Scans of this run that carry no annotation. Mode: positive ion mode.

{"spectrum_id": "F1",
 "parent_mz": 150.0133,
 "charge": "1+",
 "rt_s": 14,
 "mass_to_charge": [62.9821, 80.9479, 82.9450, 90.9765, 120.0031, 128.0189, 150.0136],
 "abundance": [71, 11, 53, 2, 100, 2, 56]}

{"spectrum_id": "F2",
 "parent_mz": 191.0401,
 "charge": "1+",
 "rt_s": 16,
 "mass_to_charge": [62.9821, 80.9479, 84.0809, 120.0033, 130.0861, 132.9872, 150.0135, 173.0297, 174.0136, 191.0402],
 "abundance": [6, 1, 1, 1, 1, 2, 1, 23, 1, 100]}

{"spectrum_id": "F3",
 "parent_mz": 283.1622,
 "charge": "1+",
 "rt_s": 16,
 "mass_to_charge": [74.0967, 140.0681, 141.0713, 166.0838, 167.0873, 283.1624],
 "abundance": [2, 52, 1, 100, 3, 12]}

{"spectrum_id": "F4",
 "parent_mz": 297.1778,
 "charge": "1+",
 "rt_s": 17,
 "mass_to_charge": [74.0967, 80.9479, 140.0681, 141.0715, 162.0501, 166.0838, 169.9857, 180.0994, 181.1030, 297.1779],
 "abundance": [2, 2, 42, 1, 1, 4, 3, 100, 4, 14]}

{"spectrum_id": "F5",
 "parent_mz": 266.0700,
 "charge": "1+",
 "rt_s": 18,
 "mass_to_charge": [62.9821, 80.9480, 81.0450, 82.9450, 98.9753, 116.9860, 120.0031, 122.0712, 123.0748, 134.0324, 135.0360, 144.0477, 144.9809, 150.0136, 155.0316, 158.9962, 162.9916, 164.9193, 177.0062, 207.9721],
 "abundance": [2, 27, 1, 13, 7, 3, 3, 36, 4, 100, 1, 8, 4, 12, 1, 6, 3, 4, 3, 4]}

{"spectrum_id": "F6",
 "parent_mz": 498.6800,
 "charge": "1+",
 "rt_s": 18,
 "mass_to_charge": [62.9820, 80.9480, 82.9450, 96.9218, 120.0031, 132.9869, 135.0029, 138.9063, 140.9032, 148.9823, 150.0138, 150.9770, 164.9201, 169.9857, 177.0247, 191.0405, 191.0763, 194.0219, 196.8651, 198.8618, 200.8589, 203.0159, 206.8936, 207.0143, 254.8233, 256.8197, 258.8175, 260.8152],
 "abundance": [2, 100, 50, 3, 3, 10, 24, 10, 6, 4, 33, 3, 7, 3, 7, 35, 8, 3, 12, 19, 9, 7, 3, 16, 10, 14, 7, 2]}

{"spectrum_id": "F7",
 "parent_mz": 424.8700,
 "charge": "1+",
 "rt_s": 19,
 "mass_to_charge": [62.9822, 80.9479, 82.9452, 87.9771, 118.0105, 132.9871, 135.0028, 140.0679, 154.9692, 162.0122, 164.9195, 164.9323, 169.9856, 177.0244, 180.0993, 181.1029, 191.0403, 191.0767, 194.0224, 209.9856, 212.9733, 220.0676, 226.0450, 234.9814, 251.0434, 297.0061, 306.8592, 365.1095],
 "abundance": [3, 16, 5, 10, 2, 3, 10, 3, 2, 3, 25, 4, 4, 14, 2, 3, 40, 14, 29, 3, 3, 4, 2, 100, 11, 9, 3, 2]}

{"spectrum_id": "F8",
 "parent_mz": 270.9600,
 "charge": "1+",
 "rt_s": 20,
 "mass_to_charge": [58.0657, 62.9822, 80.9480, 84.9598, 87.9769, 135.0032, 136.0756, 139.0504, 140.0682, 140.1433, 212.9751, 212.9996, 214.0057, 226.9562, 234.9814, 243.0035, 261.0140],
 "abundance": [1, 3, 100, 3, 2, 1, 1, 1, 4, 1, 5, 14, 2, 1, 22, 4, 3]}

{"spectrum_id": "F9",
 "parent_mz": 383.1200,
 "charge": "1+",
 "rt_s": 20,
 "mass_to_charge": [62.9821, 74.0967, 80.9480, 118.0866, 132.9872, 135.0029, 140.0681, 141.0713, 154.9689, 164.9196, 169.9857, 174.0140, 180.0993, 180.8947, 191.0396, 192.0433, 193.0076, 194.0221, 200.9754, 203.0526, 204.0630, 207.0632, 214.0062, 214.9902, 226.0453, 234.9818, 236.9979, 267.0610],
 "abundance": [7, 6, 2, 5, 17, 5, 100, 7, 8, 27, 22, 5, 2, 6, 9, 2, 2, 16, 7, 47, 6, 12, 2, 8, 5, 2, 30, 2]}

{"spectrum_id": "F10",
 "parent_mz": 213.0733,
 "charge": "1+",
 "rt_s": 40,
 "mass_to_charge": [56.9652, 70.0654, 74.0061, 76.0217, 84.9597, 88.0758, 90.0550, 90.9031, 113.9636, 114.0660, 120.0108, 124.0758, 125.9861, 131.9297, 136.9215, 136.9311, 141.0005, 149.9402, 154.9311, 154.9441, 170.0817, 172.9424, 172.9544, 179.0489, 189.0072, 190.9519, 195.9565, 213.0736],
 "abundance": [11, 3, 8, 2, 11, 8, 3, 11, 4, 2, 3, 2, 2, 65, 15, 9, 13, 100, 33, 13, 3, 58, 38, 4, 3, 47, 35, 37]}

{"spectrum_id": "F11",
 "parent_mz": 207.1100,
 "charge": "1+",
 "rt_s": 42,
 "mass_to_charge": [56.9652, 84.9597, 102.9702, 116.0531, 120.0808, 120.9802, 125.9861, 133.0520, 134.0599, 143.0016, 143.9968, 149.0599, 158.0124, 161.0485, 162.0068, 162.0910, 167.0125, 168.1283, 174.9856, 184.9543, 184.9692, 190.0862, 207.1115],
 "abundance": [2, 100, 12, 1, 8, 2, 25, 1, 1, 2, 26, 2, 1, 1, 2, 5, 5, 1, 2, 1, 8, 23, 2]}

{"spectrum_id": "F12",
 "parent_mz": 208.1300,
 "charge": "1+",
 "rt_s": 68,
 "mass_to_charge": [84.9598, 102.9702, 120.9810, 125.9862, 143.9968, 149.0596, 162.0078, 167.0127, 174.9846, 184.9689, 208.1331],
 "abundance": [100, 11, 3, 30, 27, 6, 2, 8, 2, 9, 15]}

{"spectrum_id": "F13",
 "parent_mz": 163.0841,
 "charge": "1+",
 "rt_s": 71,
 "mass_to_charge": [56.9652, 80.9452, 82.0139, 84.9598, 98.9554, 98.9867, 100.0243, 102.9703, 116.9660, 116.9969, 117.9662, 118.0348, 121.0647, 121.9575, 123.0401, 125.9860, 135.0076, 135.0807, 136.0736, 139.0290, 139.9820, 140.0297, 140.9823, 141.0248, 143.9965, 145.0392, 146.0233, 163.0849],
 "abundance": [4, 26, 5, 68, 6, 3, 25, 7, 31, 5, 1, 6, 2, 11, 5, 4, 2, 1, 2, 2, 100, 4, 5, 4, 2, 6, 1, 5]}

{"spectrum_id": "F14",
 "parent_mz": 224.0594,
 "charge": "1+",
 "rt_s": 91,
 "mass_to_charge": [56.9654, 72.9374, 84.9375, 90.9477, 102.9481, 113.9637, 125.9648, 131.9744, 137.9639, 141.9587, 148.9767, 153.9589, 155.9748, 156.9830, 159.9461, 159.9691, 165.0223, 174.9929, 177.9563, 178.9906, 182.9846, 183.0326, 200.9721, 201.0432, 201.9724, 202.0473, 219.0538, 224.0589],
 "abundance": [3, 36, 3, 6, 7, 47, 3, 5, 12, 61, 4, 28, 61, 3, 13, 46, 6, 4, 42, 10, 20, 24, 62, 100, 3, 4, 31, 7]}

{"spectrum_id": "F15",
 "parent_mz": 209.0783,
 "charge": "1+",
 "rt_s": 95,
 "mass_to_charge": [56.9653, 57.0703, 84.9598, 85.9635, 102.9702, 111.9685, 124.0428, 125.9861, 143.9966, 149.0595, 150.0913, 154.9177, 162.0549, 163.0586, 167.0128, 177.1165, 178.0858, 184.9678, 186.9652, 187.0278, 209.0783],
 "abundance": [2, 2, 100, 2, 11, 3, 3, 19, 25, 9, 8, 2, 75, 18, 7, 2, 15, 2, 9, 2, 28]}

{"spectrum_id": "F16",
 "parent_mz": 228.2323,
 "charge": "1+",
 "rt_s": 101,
 "mass_to_charge": [63.9110, 77.1025, 80.0497, 84.9596, 88.0758, 102.0890, 103.0540, 131.0493, 150.8918, 163.9394, 172.0268, 187.9170, 200.9172, 210.9502, 228.2323],
 "abundance": [5, 6, 12, 11, 6, 5, 6, 8, 6, 8, 6, 13, 9, 11, 100]}

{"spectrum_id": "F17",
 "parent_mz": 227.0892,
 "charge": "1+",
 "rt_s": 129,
 "mass_to_charge": [84.9599, 90.0372, 91.0541, 92.0574, 100.1119, 108.0476, 162.0913, 163.0025, 163.0948, 208.0793, 227.0892],
 "abundance": [4, 10, 14, 1, 2, 9, 100, 2, 24, 1, 12]}

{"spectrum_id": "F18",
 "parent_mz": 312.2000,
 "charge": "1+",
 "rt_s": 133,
 "mass_to_charge": [57.9090, 84.9598, 101.0594, 117.0545, 151.8770, 174.9003, 192.9108, 248.9007, 288.9269],
 "abundance": [37, 62, 75, 77, 46, 64, 93, 100, 65]}

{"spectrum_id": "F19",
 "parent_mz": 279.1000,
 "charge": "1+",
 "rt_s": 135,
 "mass_to_charge": [84.9599, 89.1140, 165.8339, 191.0863, 204.0427, 215.0815, 239.0109, 243.0763, 244.0782, 260.1693, 261.0864],
 "abundance": [11, 2, 2, 3, 3, 55, 3, 100, 4, 3, 30]}

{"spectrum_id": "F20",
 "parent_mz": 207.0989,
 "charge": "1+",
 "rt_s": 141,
 "mass_to_charge": [58.0656, 84.9598, 102.9701, 120.9807, 125.9861, 134.0963, 143.9967, 158.0125, 162.0071, 165.0889, 167.0128, 184.9693, 190.0320, 207.0991],
 "abundance": [2, 100, 11, 3, 26, 1, 30, 1, 2, 2, 8, 3, 6, 14]}

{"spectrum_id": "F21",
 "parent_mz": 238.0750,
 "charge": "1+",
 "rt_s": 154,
 "mass_to_charge": [56.9652, 59.0496, 84.9596, 103.0752, 134.9038, 136.9217, 172.9429, 173.0120, 173.0486, 178.1227, 197.0474, 206.1174, 215.0109, 215.0589, 220.1326, 225.0797, 233.0694, 238.0748],
 "abundance": [4, 28, 3, 3, 3, 4, 12, 3, 3, 4, 15, 33, 3, 100, 3, 2, 29, 23]}

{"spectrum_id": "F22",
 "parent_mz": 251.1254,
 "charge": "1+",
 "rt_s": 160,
 "mass_to_charge": [55.0548, 57.0704, 58.9955, 68.0966, 84.9599, 89.0055, 101.0422, 105.0005, 106.0045, 106.9962, 107.0163, 107.1398, 109.1008, 115.0576, 130.0319, 137.1181, 143.0527, 144.0566, 161.0632, 162.0668, 187.0285, 204.1060, 205.0375, 206.9810, 210.9499, 233.0840, 234.1487, 251.1252],
 "abundance": [1, 3, 1, 1, 2, 4, 2, 100, 9, 6, 2, 1, 1, 2, 3, 1, 7, 1, 35, 9, 2, 1, 2, 2, 2, 2, 2, 31]}

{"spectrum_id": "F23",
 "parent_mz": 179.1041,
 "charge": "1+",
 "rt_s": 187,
 "mass_to_charge": [56.9653, 58.0656, 70.9809, 72.9373, 96.9375, 97.9913, 102.9483, 113.9637, 116.0018, 119.0490, 119.0854, 134.0123, 137.0960, 139.0177, 140.9510, 142.9669, 155.9746, 179.1059],
 "abundance": [100, 1, 2, 2, 1, 53, 2, 2, 18, 3, 1, 1, 1, 5, 1, 1, 5, 3]}

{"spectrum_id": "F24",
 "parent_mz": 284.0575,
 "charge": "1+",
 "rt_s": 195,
 "mass_to_charge": [55.0546, 67.0544, 69.0337, 72.9374, 85.0285, 89.0596, 90.9476, 95.0492, 111.0443, 128.9632, 187.0048, 210.0210, 215.0955, 221.0326, 225.0213, 239.0436, 243.0312, 243.0889, 261.0415, 262.0448, 275.0571, 279.0526, 284.0576],
 "abundance": [2, 1, 2, 4, 1, 1, 2, 2, 1, 3, 8, 1, 2, 1, 7, 1, 14, 4, 100, 6, 4, 4, 23]}

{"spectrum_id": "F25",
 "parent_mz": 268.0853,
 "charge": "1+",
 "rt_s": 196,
 "mass_to_charge": [110.0571, 123.0800, 124.8390, 131.0861, 131.8483, 161.8215, 171.0323, 189.0439, 205.0031, 209.0491, 227.0589, 245.0475, 245.0693, 246.0734, 249.1465, 250.0751, 251.1759, 259.0853, 263.0803, 268.0849],
 "abundance": [2, 3, 1, 2, 1, 2, 3, 3, 2, 10, 65, 7, 100, 6, 2, 4, 8, 2, 41, 19]}

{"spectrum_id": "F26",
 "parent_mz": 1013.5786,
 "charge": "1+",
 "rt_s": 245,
 "mass_to_charge": [95.0853, 107.0856, 121.1008, 126.0219, 133.1010, 145.1008, 147.1166, 159.1168, 185.1323, 199.1480, 208.0637, 209.1324, 211.1479, 213.1635, 223.1480, 225.1640, 227.1432, 227.1784, 229.1589, 241.1947, 295.2414, 319.2417, 337.2522, 338.2557, 462.2669, 463.2705, 480.2775, 498.2883],
 "abundance": [2, 3, 2, 33, 2, 3, 3, 6, 4, 7, 12, 15, 3, 8, 2, 3, 16, 6, 2, 3, 2, 22, 47, 4, 100, 11, 21, 5]}

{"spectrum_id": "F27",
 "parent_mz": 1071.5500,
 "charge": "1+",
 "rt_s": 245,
 "mass_to_charge": [126.0221, 159.1165, 199.1475, 209.1319, 227.1436, 319.2413, 320.2462, 323.6684, 337.2527, 338.2565, 462.2647, 463.2680, 464.2681, 500.2140, 501.2169, 502.2136, 503.2181, 518.2242, 519.2277, 520.2285, 521.6655, 536.2351, 537.2391, 554.2445, 555.2488, 556.2489, 800.5198, 969.9818],
 "abundance": [17, 3, 4, 6, 7, 4, 4, 3, 13, 5, 28, 6, 5, 95, 100, 38, 3, 20, 16, 12, 4, 15, 13, 42, 34, 14, 3, 3]}

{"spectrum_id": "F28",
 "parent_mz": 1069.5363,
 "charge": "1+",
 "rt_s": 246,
 "mass_to_charge": [105.0699, 107.0853, 126.0218, 145.1010, 159.1173, 169.1021, 199.1484, 208.0634, 209.1318, 225.1633, 227.1433, 319.2422, 337.2519, 338.2554, 462.2672, 463.2697, 480.2749, 500.2141, 501.2162, 516.1888, 518.2244, 519.2266, 536.2363, 537.2409, 541.2399, 554.2458, 555.2503],
 "abundance": [1, 1, 7, 1, 1, 1, 1, 2, 4, 1, 3, 5, 8, 2, 12, 2, 1, 100, 10, 2, 19, 1, 13, 1, 1, 41, 5]}

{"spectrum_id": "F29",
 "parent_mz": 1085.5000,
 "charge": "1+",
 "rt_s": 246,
 "mass_to_charge": [105.0699, 160.1492, 184.0318, 199.0165, 394.1044, 500.2153, 514.1747, 514.4846, 516.1865, 517.1913, 534.1972, 551.1988, 552.2065, 570.2163],
 "abundance": [2, 2, 2, 2, 2, 4, 3, 2, 100, 14, 39, 4, 15, 16]}

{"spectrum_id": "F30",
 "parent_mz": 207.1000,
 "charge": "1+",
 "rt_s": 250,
 "mass_to_charge": [84.9598, 102.9702, 120.9806, 125.9862, 143.9967, 147.0805, 162.0074, 165.0911, 167.0128, 189.0910, 207.1017],
 "abundance": [100, 11, 2, 25, 26, 1, 2, 2, 8, 1, 2]}

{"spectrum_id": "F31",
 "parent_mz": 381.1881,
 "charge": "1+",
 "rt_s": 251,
 "mass_to_charge": [53.9834, 169.1041, 202.1220, 203.2337, 220.1339, 248.1294, 262.1443, 265.1552, 283.1646, 303.7124, 330.2051, 362.2320, 363.2351, 381.1872],
 "abundance": [1, 1, 6, 1, 4, 1, 1, 11, 3, 1, 6, 29, 13, 100]}

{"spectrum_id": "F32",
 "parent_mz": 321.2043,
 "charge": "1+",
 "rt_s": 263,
 "mass_to_charge": [58.0656, 81.0700, 84.0806, 84.9598, 97.1022, 102.9377, 123.1164, 125.8614, 143.0941, 149.1197, 201.0067, 257.0700, 257.1058, 263.1604, 272.2009, 275.0801, 280.0840, 282.0132, 288.1953, 302.2118, 304.1917, 304.2266, 321.2039],
 "abundance": [2, 3, 1, 2, 1, 1, 2, 1, 3, 3, 3, 7, 2, 2, 9, 6, 2, 2, 2, 2, 3, 100, 48]}

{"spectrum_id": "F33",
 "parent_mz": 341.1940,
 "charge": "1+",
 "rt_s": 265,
 "mass_to_charge": [50.9115, 55.0546, 55.9346, 67.0546, 81.0698, 84.9593, 93.0698, 95.0854, 102.0547, 111.0444, 119.1165, 121.1008, 145.1009, 195.0997, 200.0896, 204.9339, 259.1216, 273.1848, 291.1952, 341.1930],
 "abundance": [1, 2, 2, 3, 2, 3, 4, 3, 2, 2, 2, 3, 2, 2, 2, 2, 3, 3, 3, 100]}

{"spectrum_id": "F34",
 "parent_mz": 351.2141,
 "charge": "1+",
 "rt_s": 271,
 "mass_to_charge": [81.0700, 123.1166, 138.0220, 213.0798, 231.0903, 239.0950, 251.0953, 257.1061, 269.1054, 270.1086, 287.1161, 288.1177, 292.1213, 305.1264, 306.1291, 310.1320, 311.1341, 319.1430, 328.1432, 332.2567, 333.2025, 351.2141],
 "abundance": [1, 1, 3, 5, 1, 3, 5, 3, 27, 1, 84, 5, 4, 60, 5, 17, 3, 3, 11, 1, 6, 100]}

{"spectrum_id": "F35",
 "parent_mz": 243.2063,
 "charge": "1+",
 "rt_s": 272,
 "mass_to_charge": [55.0547, 57.0703, 58.0655, 67.0545, 69.0702, 71.0857, 79.0544, 81.0701, 83.0856, 84.0810, 93.0697, 95.0856, 96.0806, 105.0697, 107.0858, 109.1014, 110.0963, 119.0856, 121.1007, 124.1119, 131.0855, 138.1274, 147.1160, 163.1483, 173.1331, 180.1746, 183.1153, 208.1699],
 "abundance": [11, 14, 29, 37, 18, 12, 32, 64, 30, 11, 35, 59, 11, 12, 51, 11, 37, 13, 31, 35, 12, 36, 17, 13, 13, 100, 11, 53]}

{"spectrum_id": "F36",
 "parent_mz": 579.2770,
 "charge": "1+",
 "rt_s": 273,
 "mass_to_charge": [89.0598, 133.0861, 502.2268, 520.2409, 521.2421, 538.2507, 539.2529, 556.2610, 557.2648, 561.2681, 579.2751],
 "abundance": [4, 1, 7, 15, 1, 100, 15, 23, 3, 1, 12]}

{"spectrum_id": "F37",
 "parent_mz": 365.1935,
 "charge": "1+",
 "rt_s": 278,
 "mass_to_charge": [62.0428, 173.8107, 273.7700, 277.1397, 306.2988, 332.2231, 333.2257, 346.2408, 365.1932],
 "abundance": [3, 4, 4, 5, 4, 15, 5, 4, 100]}

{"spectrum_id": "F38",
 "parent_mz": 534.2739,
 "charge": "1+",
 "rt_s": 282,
 "mass_to_charge": [59.0496, 89.0597, 118.1526, 124.0579, 133.0862, 146.9812, 177.1117, 309.8766, 411.2222, 420.6578, 429.2311, 447.2412, 448.2439, 465.2522, 466.2568, 470.2571, 475.2517, 479.2658, 483.2644, 488.2666, 489.2707, 493.2471, 511.2598, 534.2719],
 "abundance": [1, 2, 1, 1, 2, 4, 2, 2, 7, 2, 20, 56, 3, 100, 10, 2, 2, 3, 6, 31, 2, 19, 14, 7]}

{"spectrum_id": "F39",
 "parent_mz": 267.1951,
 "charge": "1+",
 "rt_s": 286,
 "mass_to_charge": [55.0547, 67.0546, 69.0702, 79.0544, 81.0701, 83.0856, 91.0541, 93.0699, 95.0856, 97.1010, 99.0804, 105.0696, 107.0856, 109.1012, 119.0855, 121.1010, 123.1165, 133.1010, 135.1169, 137.0963, 147.1166, 151.1116, 203.1793, 213.1635, 227.1468, 249.1847, 250.1772, 267.1930],
 "abundance": [28, 56, 71, 26, 85, 65, 33, 91, 84, 41, 28, 37, 58, 54, 72, 100, 27, 52, 48, 39, 77, 26, 54, 30, 74, 69, 62, 59]}

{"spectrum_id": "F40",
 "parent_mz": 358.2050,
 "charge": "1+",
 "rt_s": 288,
 "mass_to_charge": [56.9652, 57.0704, 79.0544, 81.0329, 83.0856, 109.1011, 111.0800, 147.1170, 149.1326, 175.1477, 240.2310, 241.1324, 315.1663, 317.1403, 317.1781, 335.1888, 336.1923, 349.2066, 353.1999, 358.2041],
 "abundance": [3, 3, 2, 2, 2, 2, 2, 2, 2, 2, 2, 2, 3, 2, 84, 100, 8, 2, 9, 34]}

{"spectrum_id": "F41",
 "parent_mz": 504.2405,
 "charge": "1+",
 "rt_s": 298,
 "mass_to_charge": [89.0596, 96.9217, 154.9055, 202.9875, 302.0365, 361.1633, 373.1484, 389.1584, 393.1511, 405.1512, 407.1674, 408.1725, 409.1826, 410.1855, 425.1768, 426.1886, 427.1931, 428.1942, 441.1715, 445.2036, 446.2090, 450.2081, 463.2140, 464.2146, 468.2183, 477.2288, 481.2237, 504.2423],
 "abundance": [2, 7, 1, 1, 1, 1, 1, 5, 1, 5, 21, 2, 100, 13, 2, 1, 59, 6, 4, 35, 4, 9, 50, 8, 10, 2, 8, 10]}

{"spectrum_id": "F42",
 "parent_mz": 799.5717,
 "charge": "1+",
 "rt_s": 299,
 "mass_to_charge": [81.0700, 105.0701, 107.0855, 119.0853, 121.1010, 133.1011, 135.1169, 145.1010, 147.1165, 159.1167, 161.1329, 185.1327, 199.1478, 209.1331, 213.1639, 227.1444, 227.1794, 241.1945, 245.1536, 247.1683, 259.1689, 273.1842, 319.2421, 337.2517, 355.2633, 356.2667, 373.2738, 374.2769],
 "abundance": [2, 2, 2, 2, 1, 2, 2, 3, 2, 4, 2, 1, 3, 2, 6, 2, 3, 2, 5, 2, 2, 1, 4, 6, 100, 11, 37, 5]}

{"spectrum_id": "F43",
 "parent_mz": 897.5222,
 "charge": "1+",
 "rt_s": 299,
 "mass_to_charge": [69.0496, 80.9480, 89.0600, 107.1019, 113.0572, 114.1331, 217.0816, 278.0824, 278.9505, 453.2587, 489.2360, 778.3676],
 "abundance": [5, 88, 5, 6, 6, 6, 6, 6, 8, 30, 100, 7]}

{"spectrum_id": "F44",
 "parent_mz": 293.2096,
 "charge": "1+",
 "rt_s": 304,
 "mass_to_charge": [67.0546, 69.0703, 71.0496, 81.0699, 83.0858, 84.9599, 85.0650, 93.0699, 95.0491, 95.0856, 99.0442, 105.0699, 107.0855, 109.0648, 109.1011, 113.0600, 119.0854, 123.0802, 123.1168, 131.0858, 133.1013, 135.1169, 191.1420, 253.1613, 260.1651, 261.1686, 275.1998, 293.2087],
 "abundance": [7, 3, 3, 17, 3, 6, 7, 8, 26, 11, 6, 3, 6, 13, 7, 3, 3, 6, 5, 3, 6, 3, 3, 3, 9, 3, 17, 100]}

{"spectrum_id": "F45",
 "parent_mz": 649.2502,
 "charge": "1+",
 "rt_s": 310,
 "mass_to_charge": [59.0495, 89.0596, 133.0863, 239.1162, 255.1134, 267.1136, 271.1440, 282.1361, 283.1091, 284.1157, 299.1385, 300.1423, 326.1265, 327.1328, 421.4951, 428.1578, 429.1652],
 "abundance": [2, 4, 1, 1, 3, 1, 2, 1, 2, 2, 100, 12, 11, 4, 1, 5, 1]}

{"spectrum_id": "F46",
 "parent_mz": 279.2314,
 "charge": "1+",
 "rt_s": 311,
 "mass_to_charge": [57.0703, 67.0546, 69.0449, 69.0703, 79.0543, 81.0700, 83.0855, 85.1012, 91.0542, 93.0698, 95.0491, 95.0855, 97.0646, 107.0490, 107.0855, 109.1011, 113.0961, 119.0854, 121.1011, 123.1167, 133.1015, 135.1168, 149.1323, 204.0439, 239.1260, 261.2206, 265.1023, 279.2336],
 "abundance": [17, 53, 28, 30, 18, 83, 19, 16, 16, 24, 15, 100, 16, 17, 25, 41, 22, 16, 34, 22, 33, 27, 15, 21, 23, 14, 20, 53]}

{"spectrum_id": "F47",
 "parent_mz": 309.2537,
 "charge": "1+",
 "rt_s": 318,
 "mass_to_charge": [55.0183, 67.0545, 68.0498, 69.0702, 70.0654, 81.0700, 85.0652, 93.0699, 95.0492, 95.0855, 97.0649, 105.0698, 107.0858, 109.0647, 109.1009, 111.0440, 116.0707, 119.0851, 125.0956, 131.0859, 141.9580, 161.1332, 193.1214, 194.1901, 246.2208, 273.1841, 274.2145, 291.1935],
 "abundance": [5, 15, 5, 7, 76, 18, 5, 8, 6, 20, 5, 6, 7, 7, 9, 23, 57, 15, 6, 6, 5, 5, 5, 100, 17, 9, 5, 35]}

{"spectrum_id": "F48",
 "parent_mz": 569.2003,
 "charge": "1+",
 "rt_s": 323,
 "mass_to_charge": [59.0495, 61.8861, 89.0598, 101.0595, 111.0439, 133.0860, 184.0731, 185.0681, 252.0869, 253.0942, 265.0940, 268.0807, 279.0730, 336.1068, 339.0949, 365.1106, 366.1137, 407.0708, 407.1210, 407.1754, 408.1272, 488.1179, 569.2009],
 "abundance": [3, 2, 5, 3, 2, 2, 3, 2, 3, 15, 15, 4, 21, 11, 16, 100, 3, 3, 100, 3, 6, 3, 13]}

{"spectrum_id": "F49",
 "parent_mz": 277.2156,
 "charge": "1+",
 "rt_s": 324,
 "mass_to_charge": [55.0548, 57.0704, 67.0546, 69.0702, 79.0544, 81.0701, 83.0857, 91.0542, 93.0699, 95.0856, 97.0649, 107.0855, 109.1012, 119.0855, 121.1011, 131.0857, 133.1012, 135.1168, 137.0961, 147.1171, 149.1324, 159.1168, 161.1324, 213.0797, 235.1671, 249.2212, 259.2059, 277.2134],
 "abundance": [13, 16, 37, 17, 36, 48, 17, 26, 93, 48, 16, 53, 25, 28, 100, 14, 32, 62, 13, 24, 22, 16, 15, 17, 42, 14, 22, 93]}

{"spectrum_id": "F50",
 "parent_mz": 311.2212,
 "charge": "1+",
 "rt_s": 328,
 "mass_to_charge": [57.0704, 67.0546, 69.0703, 71.0494, 71.0859, 72.9374, 79.0544, 81.0700, 83.0494, 83.0857, 85.0649, 91.0541, 93.0700, 95.0493, 95.0855, 105.0700, 107.0855, 109.1011, 113.9638, 119.0852, 121.1012, 123.1170, 133.1011, 135.1169, 155.0705, 275.1995, 293.2108, 311.2189],
 "abundance": [30, 29, 41, 20, 26, 23, 21, 74, 13, 26, 26, 23, 52, 26, 83, 27, 31, 27, 51, 23, 47, 32, 35, 24, 24, 39, 61, 100]}

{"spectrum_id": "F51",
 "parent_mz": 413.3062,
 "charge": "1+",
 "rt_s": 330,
 "mass_to_charge": [67.0545, 69.0702, 81.0700, 85.0648, 95.0852, 105.0699, 107.0855, 109.1014, 113.0598, 119.0851, 121.1011, 133.1011, 143.0851, 145.1016, 147.1171, 157.1020, 159.1168, 161.1326, 171.1165, 173.1328, 211.1477, 215.1799, 225.1637, 253.1952, 271.2059, 324.1985, 377.2838, 395.2931],
 "abundance": [11, 11, 21, 47, 10, 7, 10, 7, 25, 7, 9, 7, 17, 15, 22, 7, 22, 9, 17, 8, 8, 18, 7, 100, 61, 7, 7, 34]}

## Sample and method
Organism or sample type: Mus musculus
Acquired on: Q Exactive
Preparation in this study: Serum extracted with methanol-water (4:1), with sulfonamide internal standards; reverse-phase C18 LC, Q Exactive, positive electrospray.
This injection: strain: C57BL/6N; material: serum; extract: methanol-water (4:1); treatment: sleep deprivation; method: C18 reverse phase, positive mode, Q Exactive
Dataset: ONR Primary - plasma
Keywords: sleep, GNPS, plasma, metabolomics
Repository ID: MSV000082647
